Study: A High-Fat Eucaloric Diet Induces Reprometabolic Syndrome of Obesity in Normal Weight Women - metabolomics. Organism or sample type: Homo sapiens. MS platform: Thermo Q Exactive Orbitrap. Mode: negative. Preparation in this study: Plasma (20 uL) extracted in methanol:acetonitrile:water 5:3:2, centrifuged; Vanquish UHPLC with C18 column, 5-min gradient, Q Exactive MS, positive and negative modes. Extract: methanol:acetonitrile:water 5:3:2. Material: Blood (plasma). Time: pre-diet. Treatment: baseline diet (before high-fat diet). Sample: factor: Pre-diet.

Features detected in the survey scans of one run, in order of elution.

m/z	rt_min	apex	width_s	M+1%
598.371	2.18	4.6e4	2	-
428.874	2.18	8.9e4	1	-
818.591	2.18	6.7e4	14	-
506.137	2.19	7.1e4	11	-
418.271	2.19	6.6e4	11	-
129.975	2.19	6.3e4	10	-
91.021	2.19	2.5e5	1	-
504.164	2.19	1.7e5	8	-
406.308	2.19	6.2e4	3	-
413.166	2.20	2.1e5	14	-
297.047	2.20	1.7e5	2	-
253.181	2.20	1.5e5	3	-
359.084	2.20	1.4e5	2	-
411.385	2.20	1.0e5	6	-
407.283	2.20	1.3e5	18	-
531.249	2.20	1.2e5	26	-
257.212	2.20	1.0e5	3	-
421.300	2.20	8.8e4	19	-
778.563	2.20	8.0e4	15	-
93.027	2.20	7.3e4	4	-
839.543	2.21	1.1e5	16	-
340.250	2.21	7.4e4	2	-
790.535	2.22	1.4e5	23	-
323.223	2.22	6.3e4	5	-
85.173	2.22	5.4e4	6	-
257.176	2.22	3.1e5	2	-
241.181	2.22	2.3e5	9	-
255.197	2.22	1.9e5	6	-
315.254	2.22	1.1e5	4	-
126.066	2.22	8.0e4	4	-
215.010	2.23	9.0e4	27	-
169.061	2.23	6.8e4	5	-
367.225	2.23	6.6e4	5	-
101.034	2.23	5.9e4	3	-
306.201	2.23	3.2e5	14	-
427.182	2.23	1.2e5	10	-
752.552	2.23	7.6e4	7	-
453.322	2.24	1.7e5	3	38
404.292	2.24	1.3e5	18	-
534.355	2.24	8.0e4	5	-
127.050	2.24	1.9e5	20	-
307.143	2.24	9.6e4	3	-
141.066	2.24	9.3e4	17	-
263.105	2.24	8.4e4	4	-
110.023	2.24	7.6e4	2	-
501.435	2.25	1.1e5	2	-
239.126	2.25	9.6e4	1	-
477.344	2.25	9.1e4	2	-
237.149	2.26	2.8e5	2	-
789.528	2.26	2.8e5	23	-
405.305	2.26	2.4e5	15	-
353.209	2.26	1.3e5	16	-
295.228	2.26	9.7e4	5	-
243.197	2.26	2.7e5	7	-
307.194	2.26	1.6e5	15	-
354.203	2.26	1.3e5	13	-
611.405	2.26	1.1e5	7	-
343.268	2.26	9.7e4	16	-
221.154	2.26	9.3e4	2	-
271.228	2.28	3.1e5	4	-
449.295	2.28	1.8e5	11	-
392.293	2.28	9.7e4	11	-
139.069	2.28	8.0e4	9	-
152.082	2.28	1.7e5	13	-
228.125	2.28	1.0e5	3	-
817.581	2.28	1.0e5	25	-
267.197	2.28	7.7e4	3	-
149.071	2.28	7.2e4	5	-
186.157	2.28	6.8e4	4	-
363.255	2.29	9.2e4	2	-
125.071	2.29	8.5e4	2	-
174.041	2.29	6.4e4	2	-
106.036	2.29	2.4e5	7	-
838.539	2.29	1.9e5	16	-
135.038	2.29	8.0e4	12	-
111.055	2.30	2.2e5	14	-
356.281	2.30	1.8e5	3	-
342.265	2.30	1.7e5	2	-
390.277	2.30	1.2e5	22	-
339.236	2.30	1.1e5	20	-
431.318	2.30	1.0e5	3	-
232.120	2.30	9.3e4	3	-
717.528	2.30	8.2e4	21	-
106.043	2.30	3.0e5	6	-
112.050	2.30	2.8e5	14	-
193.072	2.30	2.1e5	14	-
470.286	2.30	1.6e5	20	-
429.301	2.30	1.0e5	1	-
126.030	2.30	8.0e4	13	-
375.319	2.30	7.3e4	2	-
116.034	2.30	6.5e4	3	-
203.093	2.31	3.2e5	10	-
313.239	2.31	2.4e5	5	-
409.262	2.31	1.2e5	6	-
253.217	2.31	8.6e4	15	-
166.040	2.31	2.3e5	2	-
167.037	2.31	2.0e5	1	-
149.008	2.31	1.5e5	1	-
176.065	2.31	7.2e4	3	-
521.259	2.33	1.5e5	19	-
94.028	2.33	1.5e5	14	-
256.132	2.33	1.4e5	7	-
246.100	2.33	1.4e5	14	-
296.127	2.33	1.2e5	9	-
164.093	2.33	1.0e5	3	-
241.217	2.33	8.8e4	26	-
162.030	2.33	7.4e4	9	-
297.244	2.34	3.7e5	4	-
467.233	2.34	3.2e5	24	29
365.265	2.34	2.4e5	7	-
341.174	2.34	2.1e5	12	-
521.388	2.34	1.3e5	25	-
283.228	2.34	1.2e5	5	-
545.264	2.34	1.1e5	24	-
295.228	2.34	1.0e5	5	-
446.242	2.34	9.2e4	6	-
84.725	2.34	9.1e4	22	-
223.170	2.34	2.8e5	2	-
268.132	2.34	2.6e5	8	-
292.132	2.34	1.8e5	7	-
270.111	2.34	1.5e5	9	-
216.125	2.34	1.4e5	4	-
332.138	2.34	1.4e5	7	-
207.088	2.34	1.3e5	14	-
258.100	2.34	1.3e5	12	-
243.136	2.34	1.2e5	7	-
240.089	2.34	1.2e5	12	-
271.131	2.34	1.2e5	5	-
267.100	2.34	1.2e5	28	-
231.089	2.34	1.2e5	8	-
211.098	2.34	1.1e5	5	-
208.062	2.34	1.1e5	7	-
136.087	2.34	1.1e5	6	-
294.111	2.34	1.0e5	4	-
154.040	2.34	9.9e4	5	-
339.254	2.34	9.9e4	3	-
256.095	2.34	9.8e4	7	-
294.148	2.34	9.2e4	2	-
317.127	2.34	8.9e4	9	-
139.061	2.34	8.8e4	6	-
242.116	2.35	2.3e5	10	-
84.019	2.35	7.5e4	2	-
228.089	2.35	3.5e5	10	-
174.066	2.35	3.3e5	7	-
117.044	2.35	3.0e5	10	-
123.066	2.35	2.7e5	12	-
180.077	2.35	2.4e5	12	-
199.098	2.35	2.3e5	8	-
163.098	2.35	2.1e5	10	-
174.086	2.35	1.9e5	9	-
129.045	2.35	1.9e5	10	-
179.093	2.35	1.8e5	8	-
249.089	2.35	1.7e5	9	-
217.073	2.35	1.5e5	13	-
245.116	2.35	1.5e5	11	-
319.143	2.35	1.4e5	3	-
268.096	2.35	1.2e5	8	-
284.127	2.35	1.2e5	8	-
107.060	2.35	9.9e4	6	-
168.077	2.35	9.6e4	11	-
136.070	2.35	8.6e4	5	-
206.068	2.35	7.6e4	7	-
127.014	2.35	7.2e4	3	-
129.029	2.35	7.1e4	3	-
197.083	2.36	3.5e5	10	-
229.121	2.36	2.7e5	10	-
257.116	2.36	2.6e5	8	-
176.082	2.36	2.5e5	10	-
131.060	2.36	2.5e5	10	-
137.082	2.36	2.2e5	5	-
181.051	2.36	2.1e5	7	-
160.087	2.36	2.1e5	12	-
190.109	2.36	1.9e5	11	-
265.121	2.36	1.9e5	13	-
148.087	2.36	1.9e5	10	-
215.093	2.36	1.8e5	9	-
147.055	2.36	1.8e5	7	-
232.120	2.36	9.7e4	4	-
389.258	2.36	8.8e4	4	-
366.274	2.37	1.0e5	1	-
110.023	2.37	7.7e4	2	-
77.013	2.38	1.0e5	12	-
125.071	2.38	7.7e4	4	-
211.170	2.38	1.8e5	2	-
617.063	2.38	1.8e5	1	-
461.328	2.38	6.7e4	2	-
230.105	2.39	3.7e5	10	-
253.121	2.39	3.6e5	8	-
226.110	2.39	3.3e5	10	-
81.044	2.39	3.3e5	14	-
278.116	2.39	3.2e5	8	-
280.132	2.39	3.2e5	3	-
170.071	2.39	3.0e5	9	-
110.071	2.39	2.9e5	10	-
228.100	2.39	2.7e5	4	-
137.071	2.39	1.9e5	10	-
125.054	2.39	1.9e5	11	-
192.077	2.39	1.7e5	11	-
162.086	2.39	1.5e5	14	-
192.088	2.39	1.5e5	32	-
